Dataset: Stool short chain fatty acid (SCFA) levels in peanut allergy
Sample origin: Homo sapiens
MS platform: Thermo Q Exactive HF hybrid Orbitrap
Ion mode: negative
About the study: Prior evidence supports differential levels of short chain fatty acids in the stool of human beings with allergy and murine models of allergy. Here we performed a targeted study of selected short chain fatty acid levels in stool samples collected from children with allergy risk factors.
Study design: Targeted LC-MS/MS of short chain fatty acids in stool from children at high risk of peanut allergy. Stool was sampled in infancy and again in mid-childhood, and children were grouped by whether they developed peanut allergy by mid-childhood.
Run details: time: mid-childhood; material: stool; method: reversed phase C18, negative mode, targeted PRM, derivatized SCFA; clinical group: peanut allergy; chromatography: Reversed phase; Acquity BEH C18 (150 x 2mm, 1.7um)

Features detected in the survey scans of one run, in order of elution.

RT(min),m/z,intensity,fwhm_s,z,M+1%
5.08,334.1165,9.0e3,4,-,-
5.08,187.0972,6.7e3,10,-,-
5.08,150.9337,5.9e3,6,-,-
5.08,191.9309,5.6e3,6,-,-
5.09,237.9077,6.7e3,7,-,-
5.09,257.0058,6.7e3,12,-,-
5.09,174.8284,5.5e3,2,-,-
5.09,342.8439,5.4e3,1,-,-
5.10,218.9886,5.2e3,2,-,-
5.11,204.9368,6.3e3,7,-,-
5.11,196.8529,5.4e3,4,-,-
5.11,207.8778,1.2e4,31,-,-
5.11,344.0564,9.5e3,4,-,-
5.11,322.1527,8.8e3,3,-,-
5.11,217.8540,7.0e3,6,-,-
5.11,233.9121,5.3e3,3,-,-
5.11,378.7793,5.4e3,7,-,-
5.12,235.8617,2.3e4,25,-,-
5.12,291.0079,1.6e4,2,-,-
5.12,308.9985,1.2e4,5,-,-
5.12,273.0173,1.1e4,7,-,-
5.12,188.9512,1.0e4,3,-,-
5.12,221.0043,5.8e3,9,-,-
5.12,237.0356,5.2e3,2,-,-
5.12,323.1003,1.1e4,3,-,-
5.12,263.1042,9.2e3,35,-,-
5.12,287.9133,7.5e3,56,-,-
5.12,318.8755,7.5e3,42,-,-
5.12,181.9468,7.4e3,12,-,-
5.12,319.8102,6.3e3,22,-,-
5.13,317.8310,5.4e3,4,-,-
5.13,208.8400,5.2e3,2,-,-
5.13,355.8943,7.8e3,16,-,-
5.13,333.9386,6.4e3,2,-,-
5.14,175.9240,7.5e3,25,-,-
5.14,239.8874,6.5e3,16,-,-
5.14,160.9821,6.5e3,5,-,-
5.14,359.8534,6.2e3,9,-,-
5.14,172.9574,5.9e3,6,-,-
5.14,346.1243,1.8e4,1,-,-
5.14,259.0366,8.2e3,4,-,-
5.15,302.9856,8.9e3,2,-,-
5.15,221.9501,6.5e3,4,-,-
5.15,174.8283,5.8e3,5,-,-
5.15,300.9325,5.8e3,4,-,-
5.15,206.8430,5.7e3,4,-,-
5.15,283.9298,5.6e3,3,-,-
5.15,344.8227,5.3e3,2,-,-
5.15,341.9062,7.5e3,14,-,-
5.15,174.9979,6.4e3,7,-,-
5.15,340.0250,5.6e3,3,-,-
5.15,223.9183,6.8e3,4,-,-
5.15,255.9515,5.4e3,3,-,-
5.16,377.0597,7.0e3,2,-,-
5.16,285.0008,7.5e3,18,-,-
5.16,295.2051,6.1e3,2,-,-
5.17,389.0257,1.1e4,3,-,-
5.17,365.0042,1.0e4,4,-,-
5.17,184.9180,8.1e3,7,-,-
5.17,179.9023,7.0e3,9,-,-
5.17,171.0270,6.5e3,13,-,-
5.17,258.8875,6.1e3,6,-,-
5.17,153.0298,5.9e3,2,-,-
5.17,467.0418,5.8e3,3,-,-
5.17,210.8976,5.6e3,4,-,-
5.17,361.0562,1.8e4,4,-,-
5.17,393.0374,1.6e4,4,-,-
5.17,387.9443,1.5e4,4,-,-
5.17,360.9783,1.2e4,3,-,-
5.17,252.9967,7.8e3,18,-,-
5.17,204.9368,7.0e3,5,-,-
5.17,367.0432,6.6e3,3,-,-
5.17,377.0722,6.5e3,3,-,-
5.17,372.9038,6.4e3,7,-,-
5.18,475.9894,1.5e4,3,-,-
5.18,397.9730,1.2e4,3,-,-
5.18,256.8900,1.2e4,7,-,-
5.18,221.9211,8.1e3,4,-,-
5.18,398.9523,6.1e3,1,-,-
5.18,287.0890,5.6e3,1,-,-
5.18,399.0542,2.7e4,4,1,19
5.18,323.0348,1.0e4,3,-,-
5.18,348.0568,7.3e3,3,-,-
5.18,166.9262,7.3e3,2,-,-
5.18,369.8619,6.4e3,2,-,-
5.18,354.9758,6.3e3,3,-,-
5.18,369.9987,6.2e3,3,-,-
5.18,410.8133,6.0e3,9,-,-
5.18,312.9090,5.4e3,2,-,-
5.19,265.0831,2.5e4,4,-,-
5.19,254.8925,1.7e4,9,-,-
5.19,219.9232,1.6e4,5,-,-
5.19,236.7590,1.1e4,4,-,-
5.19,389.9416,8.3e3,3,-,-
5.19,211.9182,8.0e3,10,-,-
5.19,362.9757,7.1e3,2,-,-
5.19,409.0050,7.1e3,3,-,-
5.19,200.9978,7.1e3,13,-,-
5.19,363.9653,6.7e3,4,-,-
5.19,351.9013,6.1e3,2,-,-
5.19,217.0129,5.6e3,5,-,-
5.19,209.9294,5.4e3,3,-,-
5.19,199.9361,5.7e3,8,-,-
5.19,185.0815,5.6e3,3,-,-
5.20,191.9313,5.7e3,4,-,-
5.20,212.9108,5.5e3,8,-,-
5.20,272.0352,1.1e4,4,-,-
5.20,253.8271,6.3e3,21,-,-
5.20,266.9243,6.2e3,3,-,-
5.20,186.8923,5.8e3,2,-,-
5.21,319.8882,5.3e3,13,-,-
5.21,217.8839,7.4e3,40,-,-
5.21,217.8540,6.6e3,15,-,-
5.21,370.8870,5.6e3,2,-,-
5.21,208.8399,5.5e3,2,-,-
5.22,287.0891,6.5e3,2,-,-
5.22,150.9337,6.0e3,10,-,-
5.22,285.9273,5.4e3,5,-,-
5.22,311.8754,6.5e3,5,-,-
5.22,165.0551,5.8e3,13,-,-
5.22,259.8976,5.8e3,5,-,-
5.22,252.8838,5.8e3,3,-,-
5.23,263.8560,6.8e3,30,-,-
5.23,235.9916,2.1e4,6,-,-
5.23,207.9848,9.9e3,8,-,-
5.23,252.9969,7.6e3,4,-,-
5.23,174.9962,7.5e3,11,-,-
5.23,233.8563,5.6e3,7,-,-
5.23,222.9062,5.5e3,5,-,-
5.24,195.9243,6.3e3,8,-,-
5.24,290.8544,5.5e3,4,-,-
5.24,262.8927,5.5e3,5,-,-
5.24,288.9371,7.2e3,64,-,-
5.24,359.8533,5.9e3,5,-,-
5.24,246.9366,5.5e3,3,-,-
5.25,191.9304,6.4e3,9,-,-
5.25,197.0757,6.3e3,16,-,-
5.25,230.9138,6.3e3,14,-,-
5.25,174.8285,6.0e3,7,-,-
5.25,259.8827,5.5e3,5,-,-
5.25,317.8309,5.7e3,2,-,-
5.26,360.0515,1.7e4,3,-,-
5.26,216.9189,5.5e3,4,-,-
5.26,378.7793,5.3e3,5,-,-
5.26,360.1057,1.0e4,6,-,-
5.26,228.9941,6.4e3,3,-,-
5.27,429.8605,7.2e3,12,-,-
5.27,273.9238,7.1e3,10,-,-
5.27,202.9971,5.9e3,2,-,-
5.27,329.9379,5.2e3,4,-,-
5.27,237.8880,5.2e3,2,-,-
5.28,282.0737,2.0e4,3,-,-
5.28,357.8581,5.9e3,6,-,-
5.28,167.0205,5.6e3,4,-,-
5.28,161.9023,6.9e3,15,-,-
5.28,161.9251,5.3e3,5,-,-
5.29,160.9821,6.8e3,10,-,-
5.29,208.8400,5.6e3,3,-,-
5.29,255.8821,5.3e3,5,-,-
5.29,420.1535,6.7e3,2,-,-
5.29,316.8494,6.6e3,5,-,-
5.29,349.0136,5.6e3,3,-,-
5.29,186.8923,5.3e3,5,-,-
5.30,283.9298,6.6e3,7,-,-
5.30,302.9914,5.5e3,3,-,-
5.30,248.9190,6.8e3,28,-,-
5.30,410.8134,6.6e3,6,-,-
5.30,207.0085,5.5e3,4,-,-
5.30,200.8898,5.3e3,5,-,-
5.31,204.9368,6.6e3,9,-,-
5.31,281.0259,5.3e3,5,-,-
5.31,154.0139,1.9e4,1,-,-
5.31,177.8650,1.1e4,15,-,-
5.31,291.0080,8.0e3,7,-,-
5.31,298.9406,7.0e3,16,-,-
5.31,160.9149,6.8e3,9,-,-
5.31,216.8719,6.7e3,15,-,-
5.31,239.1291,6.4e3,2,-,-
5.31,221.0043,6.4e3,17,-,-
5.31,233.0045,5.7e3,5,-,-
5.32,239.1231,7.9e3,7,-,-
5.32,206.8430,6.9e3,7,-,-
5.32,258.8194,7.3e3,12,-,-
5.32,323.9013,6.2e3,14,-,-
5.33,173.9958,6.6e3,5,-,-
5.33,214.0486,6.4e3,22,-,-
5.33,200.9979,6.4e3,10,-,-
5.33,259.8828,5.6e3,2,-,-
5.33,222.9158,5.5e3,8,-,-
5.34,252.9967,7.7e3,4,-,-
5.34,200.9330,5.5e3,2,-,-
5.34,282.0196,6.2e3,3,-,-
5.34,210.9403,5.8e3,3,-,-
5.34,191.9302,5.4e3,5,-,-
5.35,159.8862,6.8e3,9,-,-
5.35,222.0521,7.0e3,3,-,-
5.36,238.0834,1.8e4,3,-,-
5.36,304.0904,8.0e3,3,-,-
5.36,186.9140,6.8e3,26,-,-
5.36,256.8223,5.3e3,3,-,-
